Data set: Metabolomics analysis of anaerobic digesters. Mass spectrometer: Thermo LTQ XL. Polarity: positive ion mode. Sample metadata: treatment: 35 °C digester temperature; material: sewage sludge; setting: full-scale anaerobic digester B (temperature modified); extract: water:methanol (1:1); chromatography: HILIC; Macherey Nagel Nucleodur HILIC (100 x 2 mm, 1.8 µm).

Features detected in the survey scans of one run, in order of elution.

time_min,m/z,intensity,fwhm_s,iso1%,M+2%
5.75,453.209,2.0e4,17,-,-
5.75,389.062,9.1e3,8,-,-
5.77,233.914,3.6e4,30,-,-
5.77,235.913,3.5e4,32,-,-
5.77,513.203,1.4e4,17,-,-
5.77,286.108,1.3e4,10,-,-
5.77,294.154,1.1e4,12,-,-
5.77,590.425,8.8e3,79,-,-
5.78,103.955,1.7e4,10,-,-
5.78,330.336,1.5e4,5,-,-
5.78,370.331,1.1e4,8,-,-
5.78,70.048,8.3e3,13,-,-
5.80,147.983,8.3e3,39,-,-
5.80,419.276,8.3e3,48,-,-
5.81,260.933,2.3e4,46,-,-
5.81,408.332,1.8e4,10,-,-
5.81,286.122,1.0e4,11,-,-
5.81,413.287,9.4e3,24,-,-
5.81,103.945,9.0e3,18,-,-
5.83,268.097,1.9e4,8,-,-
5.83,145.985,1.7e4,34,-,-
5.83,96.921,1.4e4,22,-,-
5.84,69.044,2.2e5,19,-,-
5.84,112.896,1.4e4,10,-,-
5.84,64.016,1.3e4,16,-,-
5.84,127.086,8.4e3,43,-,-
5.86,60.044,2.9e5,11,-,-
5.86,140.001,2.3e4,19,-,-
5.86,165.109,2.0e4,10,-,-
5.86,415.324,1.4e4,10,-,-
5.86,252.108,8.5e3,10,-,-
5.86,250.079,8.3e3,16,-,-
5.86,449.277,8.2e3,22,-,-
5.87,104.992,3.8e4,4,-,-
5.87,152.959,1.8e4,5,-,-
5.87,166.974,1.8e4,15,-,-
5.87,306.263,1.4e4,35,-,-
5.87,168.933,1.3e4,15,-,-
5.87,80.948,9.8e3,8,-,-
5.87,131.081,9.4e3,10,-,-
5.87,200.023,9.1e3,48,-,-
5.90,228.098,4.1e5,27,5,-
5.90,318.300,9.8e4,25,-,-
5.90,339.141,1.4e4,24,-,-
5.92,113.071,1.5e4,9,-,-
5.92,277.960,1.5e4,17,-,-
5.92,553.208,1.3e4,32,-,-
5.92,205.874,8.2e3,25,-,-
5.94,266.053,2.1e4,23,-,-
5.94,246.242,1.2e4,22,-,-
5.94,222.097,1.2e4,21,-,-
5.94,455.349,1.1e4,22,-,-
5.94,114.892,9.7e3,7,-,-
5.95,146.980,1.6e5,13,-,-
5.95,165.113,3.1e4,16,-,-
5.95,269.100,9.3e3,11,-,-
5.95,466.373,8.6e3,18,-,-
5.95,492.363,8.2e3,13,-,-
5.97,80.993,8.7e3,9,-,-
5.98,319.303,1.9e4,24,-,-
6.00,324.845,8.3e3,34,-,-
6.00,326.068,8.2e3,10,-,-
6.01,112.895,1.8e4,30,-,-
6.01,364.305,1.2e4,24,-,-
6.01,325.073,8.9e3,9,-,-
6.03,113.070,1.6e4,37,-,-
6.03,95.024,9.5e3,12,-,-
6.04,430.264,3.3e4,36,-,-
6.04,448.275,2.9e4,35,-,-
6.04,244.263,1.1e4,24,-,-
6.04,325.073,8.8e3,17,-,-
6.06,455.188,3.3e4,14,22,-
6.09,451.193,1.3e4,14,-,-
6.12,269.107,2.3e4,33,-,-
6.12,379.146,9.7e3,21,-,-
6.12,371.052,8.7e3,30,-,-
6.13,254.175,1.9e4,15,-,-
6.13,96.921,1.6e4,13,-,-
6.13,469.203,1.1e4,25,-,-
6.15,120.966,1.3e4,21,-,-
6.16,164.106,9.4e3,19,-,-
6.16,153.053,8.3e3,23,-,-
6.18,112.050,4.0e5,6,-,-
6.18,491.298,1.5e5,13,43,8
6.18,287.116,4.6e4,6,-,-
6.18,165.109,3.2e4,18,-,-
6.18,477.309,2.6e4,20,-,-
6.18,290.086,1.5e4,16,-,-
6.18,190.012,1.2e4,23,-,-
6.18,514.376,9.0e3,24,-,-
6.19,60.044,2.4e5,10,-,-
6.19,511.395,6.0e4,13,28,-
6.19,507.367,9.1e3,8,-,-
6.19,385.234,8.8e3,23,-,-
6.21,481.260,1.2e4,15,-,-
6.21,475.313,1.1e4,6,-,-
6.21,105.042,8.4e3,4,-,-
6.22,268.104,2.2e5,34,-,-
6.22,497.234,3.4e4,21,30,-
6.22,498.401,8.9e3,14,-,-
6.25,306.059,3.9e4,28,-,-
6.25,326.157,9.1e3,11,-,-
6.25,361.226,8.8e3,25,-,-
6.27,81.044,1.0e4,44,-,-
6.28,476.306,1.1e5,25,-,-
6.28,124.086,1.6e4,65,-,-
6.30,79.989,2.7e5,9,-,-
6.30,104.992,5.0e4,4,-,-
6.30,120.966,3.2e4,4,-,-
6.30,114.091,1.7e4,24,-,-
6.30,113.071,1.3e4,16,-,-
6.31,111.066,3.4e4,12,-,-
6.31,286.150,1.4e4,17,-,-
6.31,286.310,9.3e3,13,-,-
6.31,298.346,8.5e3,10,-,-
6.33,342.212,1.0e5,28,-,-
6.33,360.222,5.4e4,25,-,-
6.33,360.362,1.4e4,7,-,-
6.33,471.183,1.3e4,19,-,-
6.33,289.190,1.3e4,4,-,-
6.33,459.350,1.2e4,18,-,-
6.33,347.167,1.0e4,15,-,-
6.34,381.152,3.2e4,19,22,-
6.34,363.141,3.2e4,28,-,-
6.34,365.178,1.9e4,24,-,-
6.34,495.219,1.7e4,24,-,-
6.34,398.341,1.6e4,8,-,-
6.34,493.304,1.3e4,26,-,-
6.36,244.092,9.3e4,24,-,-
6.36,287.116,5.0e4,10,-,-
6.36,385.263,4.7e4,9,22,-
6.36,165.109,3.2e4,12,-,-
6.36,419.276,1.2e4,26,-,-
6.37,282.048,1.0e4,19,-,-
6.37,170.128,9.0e3,13,-,-
6.39,60.044,3.3e5,6,-,-
6.39,270.315,1.3e5,8,18,-
6.39,356.388,8.1e4,8,24,-
6.39,171.149,5.5e4,237,-,-
6.39,474.290,4.5e4,25,-,-
6.39,407.205,2.7e4,33,-,-
6.39,408.331,1.6e4,11,-,-
6.39,411.321,9.8e3,15,-,-
6.39,326.067,8.5e3,10,-,-
6.40,332.331,1.7e5,8,19,-
6.40,413.287,9.6e3,13,-,-
6.42,290.268,6.2e4,13,18,-
6.42,165.113,5.8e4,29,-,-
6.42,343.215,1.4e4,33,-,-
6.43,406.202,1.1e5,32,-,-
6.43,400.357,2.2e4,7,-,-
6.43,164.113,1.5e4,15,-,-
6.43,164.107,1.5e4,11,-,-
6.43,164.106,1.2e4,24,-,-
6.43,435.251,1.0e4,6,-,-
6.43,245.096,8.3e3,25,-,-
6.45,328.320,8.5e4,10,21,-
6.45,230.247,6.2e4,18,-,-
6.45,287.116,4.0e4,5,-,-
6.45,340.357,1.4e4,18,-,-
6.45,357.232,1.4e4,12,-,-
6.46,223.074,8.4e3,17,-,-
6.48,274.266,6.3e4,7,-,-
6.48,386.374,1.6e4,9,-,-
6.51,212.118,2.6e4,9,-,-
6.51,274.294,2.2e4,9,-,-
6.51,274.238,1.9e4,13,-,-
6.51,274.249,1.5e4,4,-,-
6.51,274.299,1.5e4,17,-,-
6.51,275.283,1.3e4,22,-,-
6.51,274.246,1.1e4,5,-,-
6.51,274.304,9.8e3,5,-,-
6.51,146.093,9.7e3,36,-,-
6.52,521.335,3.3e4,28,-,-
6.52,112.888,1.2e4,16,-,-
6.54,358.342,1.4e5,11,24,-
6.55,274.259,3.8e4,13,-,-
6.55,303.308,8.4e3,14,-,-
6.57,287.116,4.6e4,17,-,-
6.58,520.331,1.2e5,24,-,-
6.58,513.229,1.5e4,23,-,-
6.58,111.066,1.4e4,12,-,-
6.58,344.327,1.3e4,14,-,-
6.58,112.895,1.3e4,26,-,-
6.58,573.556,1.1e4,9,-,-
6.58,551.393,1.0e4,6,-,-
6.58,452.358,1.0e4,13,-,-
6.60,60.044,3.1e5,19,-,-
6.60,286.273,1.3e5,11,15,-
6.60,541.261,3.6e4,18,35,-
6.60,322.054,2.1e4,7,-,-
6.60,369.428,1.1e4,13,-,-
6.60,195.122,9.9e3,6,-,-
6.61,274.287,4.2e4,9,-,-
6.61,274.285,3.8e4,15,-,-
6.61,525.287,1.4e4,20,-,-
6.61,319.282,8.7e3,8,-,-
6.63,274.339,1.4e4,20,-,-
6.63,274.208,1.1e4,24,-,-
6.63,672.489,1.1e4,13,-,-
6.64,101.071,3.8e5,23,-,-
6.64,272.258,2.9e5,9,12,16
6.64,330.311,8.3e4,11,22,-
6.64,275.271,1.8e4,8,-,-
6.64,276.277,1.6e4,20,-,-
6.64,643.468,1.3e4,9,-,-
6.64,274.301,1.1e4,13,-,-
6.66,274.281,7.8e4,12,-,-
6.66,318.279,4.0e4,9,-,-
6.66,368.425,3.9e4,11,-,-
6.66,342.372,3.7e4,11,-,-
6.66,585.425,1.6e4,13,-,-
6.66,340.393,1.0e4,12,-,-
6.66,105.042,1.0e4,30,-,-
6.66,242.237,9.1e3,13,-,-
6.66,537.330,9.1e3,9,-,-
6.66,247.246,8.4e3,9,-,-
6.67,284.098,1.0e5,20,17,-
6.67,614.447,1.7e4,13,-,-
6.67,269.080,9.8e3,21,-,-
6.69,316.295,6.9e4,13,13,-
6.69,322.054,2.9e4,11,-,-
6.69,643.971,1.1e4,6,-,-
6.70,310.346,2.4e4,9,-,-
6.70,527.884,1.2e4,15,-,-
6.70,580.415,1.2e4,7,-,-
6.70,298.216,1.0e4,4,-,-
6.72,556.404,2.4e4,8,-,-
6.72,111.066,1.8e4,13,-,-
6.72,274.291,1.7e4,8,-,-
6.72,614.948,1.5e4,13,-,-
6.72,459.350,1.2e4,15,-,-
6.72,348.325,1.1e4,15,-,-
6.72,207.159,9.9e3,16,-,-
6.73,358.367,2.8e4,41,-,-
6.73,585.928,1.3e4,13,67,-
6.75,60.044,3.5e5,6,-,-
6.75,246.242,5.6e4,14,-,-
6.75,518.316,3.1e4,26,-,-
6.75,527.383,2.3e4,13,-,-
6.75,498.362,1.7e4,12,-,-
6.76,284.331,7.9e4,7,-,-
6.76,268.274,1.9e4,5,-,-
6.76,556.906,1.4e4,12,-,-
6.76,312.362,1.2e4,12,-,-
6.76,415.145,1.0e4,6,-,-
6.78,602.428,1.4e4,13,78,-
6.78,325.071,8.7e3,6,-,-
6.79,225.134,1.0e4,4,-,-
6.79,399.357,8.7e3,19,-,-
6.79,124.094,8.3e3,12,-,-
6.81,242.284,1.7e5,30,18,-
6.82,330.336,4.6e4,32,28,-
6.82,362.326,4.0e4,12,19,-
6.82,285.334,1.5e4,12,-,-
6.82,557.256,1.5e4,31,-,-
6.82,539.245,1.3e4,29,-,-
6.82,435.250,1.2e4,19,-,-
6.84,320.294,6.8e4,11,20,-
6.84,536.326,4.5e4,22,29,-
6.84,256.299,2.3e4,10,-,-
6.84,260.221,1.1e4,21,-,-
6.85,244.263,2.4e5,9,11,-
6.85,564.357,8.5e4,22,32,-
6.85,69.044,2.4e4,8,-,-
6.85,325.227,1.9e4,8,-,-
6.85,370.331,1.4e4,30,-,-
6.85,746.525,9.3e3,8,-,-
6.87,585.287,3.7e4,14,34,-
6.87,303.308,1.4e4,24,-,-
6.87,199.180,9.8e3,26,-,-
6.88,569.312,1.3e4,19,-,-
6.88,373.350,1.2e4,30,-,-
6.88,316.320,1.0e4,17,-,-
6.90,264.195,1.6e4,13,-,-
6.90,624.442,1.3e4,23,-,-
6.90,429.318,9.8e3,18,-,-
6.91,228.268,1.8e5,8,11,-
6.91,214.252,9.5e4,9,12,-
6.91,356.352,3.3e4,15,27,-
6.91,212.212,1.5e4,4,-,-
6.91,275.175,9.6e3,8,-,-
6.93,118.086,7.9e4,21,-,-
6.93,287.116,6.4e4,23,-,-
6.93,302.305,5.8e4,31,-,-
6.93,218.211,5.8e4,10,-,-
6.93,165.109,5.7e4,19,-,-
6.93,344.166,1.3e4,22,-,-
6.93,117.113,1.2e4,17,-,-
6.94,60.044,3.7e5,10,-,-
6.94,572.399,1.3e4,13,-,-
6.96,278.211,2.9e4,15,-,-
6.96,176.139,2.8e4,23,-,-
6.96,588.407,1.8e4,15,-,-
6.96,646.454,1.4e4,6,-,-
6.96,326.068,9.3e3,5,-,-
6.97,246.206,1.4e5,26,-,-
6.97,372.347,4.1e4,31,-,-
6.97,144.981,2.9e4,34,-,-
6.97,583.271,1.3e4,12,-,-
6.97,624.480,1.3e4,16,-,-
6.97,286.310,1.2e4,21,-,-
6.97,378.239,1.1e4,8,-,-
6.99,562.342,2.8e4,17,-,-
6.99,566.425,1.4e4,5,-,-
6.99,267.171,9.6e3,11,-,-
6.99,411.321,9.5e3,15,-,-
6.99,631.446,9.3e3,7,-,-
6.99,617.433,9.0e3,12,-,-
7.00,164.106,2.1e4,14,-,-
7.00,102.074,1.6e4,21,-,-
7.00,604.382,1.2e4,11,-,-
7.00,589.412,1.2e4,6,-,-
7.00,407.206,8.6e3,10,-,-
7.02,263.154,1.3e4,8,-,-
7.02,262.201,1.2e4,30,-,-
7.02,378.321,1.2e4,37,-,-
7.03,60.044,3.5e5,4,-,-
7.03,186.221,5.7e4,9,-,-
7.03,258.278,5.5e4,12,-,-
7.03,601.282,1.9e4,21,-,-
7.05,172.205,1.5e4,22,-,-
7.05,514.357,1.4e4,11,-,-
7.08,74.096,6.0e4,74,-,-
7.08,164.106,3.0e4,20,-,-
7.08,403.230,2.4e4,19,-,-
7.08,334.295,1.1e4,10,-,-
7.08,503.376,1.0e4,17,-,-
7.08,563.345,8.7e3,5,-,-
7.09,165.109,6.3e4,10,-,-
7.09,81.987,1.7e4,36,-,-
7.09,274.237,1.6e4,40,-,-
7.09,124.095,1.1e4,16,-,-
7.09,178.125,8.3e3,21,-,-
7.11,337.125,3.4e4,27,-,-
7.11,580.352,3.1e4,27,38,-
7.11,668.468,1.7e4,9,-,-
7.11,326.066,1.0e4,12,-,-
7.12,608.383,9.4e4,17,30,-
7.12,114.091,1.6e4,38,-,-
7.12,81.044,1.2e4,7,-,-
7.14,321.151,3.8e4,28,-,-
7.14,316.196,2.2e4,29,-,-
7.14,613.340,1.4e4,10,-,-
7.14,131.162,1.2e4,21,-,-
7.15,629.313,3.9e4,19,43,-
7.15,334.274,1.8e4,16,-,-
7.18,288.253,6.1e4,26,25,-
7.18,286.108,1.4e4,10,-,-
7.18,202.216,1.2e4,8,-,-
7.20,507.328,8.9e3,20,-,-
7.21,130.158,2.0e5,12,-,-
7.21,320.118,1.9e4,16,-,-
7.21,340.238,1.6e4,7,-,-
7.21,398.274,1.1e4,7,-,-
7.21,243.287,1.0e4,8,-,-
7.23,286.273,1.7e5,8,16,-
7.23,287.116,7.0e4,11,-,-
7.23,299.189,1.6e4,28,-,-
7.24,101.072,2.5e4,6,-,-
7.24,392.222,1.4e4,11,-,-
7.24,346.331,1.3e4,9,-,-
7.26,146.094,1.3e4,12,-,-
7.26,712.995,1.0e4,7,-,-
7.26,398.001,8.7e3,8,-,-
7.27,624.379,2.9e4,25,-,-
7.27,303.141,2.3e4,26,-,-
7.27,459.350,9.8e3,6,-,-
7.27,323.205,8.5e3,5,-,-
7.28,60.044,3.7e5,4,-,-
7.28,298.185,1.1e5,26,-,-
7.28,287.116,7.7e4,9,13,-
7.28,674.344,1.0e4,16,-,-
7.30,319.115,1.5e5,24,-,-
7.30,279.170,2.6e4,24,-,-
7.30,112.896,1.4e4,26,-,-
7.30,104.992,1.3e4,11,-,-
7.30,96.921,1.1e4,11,-,-
7.30,202.216,1.0e4,7,-,-
7.30,690.982,9.3e3,9,-,-
7.31,285.289,4.7e4,5,-,-
7.31,345.188,3.7e4,12,-,-
7.31,360.737,1.3e4,20,-,-
7.33,673.339,4.0e4,10,-,-
7.33,753.435,2.7e4,19,-,-
7.34,717.466,2.3e5,16,42,8
7.34,652.411,7.4e4,13,42,-
7.34,340.259,5.8e4,9,28,-
7.34,606.368,1.9e4,24,-,-
7.34,81.044,1.5e4,8,-,-
7.34,207.158,1.1e4,8,-,-
7.34,83.060,9.2e3,14,-,-
7.36,738.568,4.7e4,31,-,-
7.36,361.229,2.1e4,12,47,-
7.36,657.366,9.2e3,8,-,-
7.37,360.236,8.2e4,14,-,-
7.37,114.091,2.0e4,28,-,-
7.37,754.439,1.9e4,6,-,-
7.37,287.146,1.8e4,20,-,-
7.37,627.298,1.6e4,29,-,-
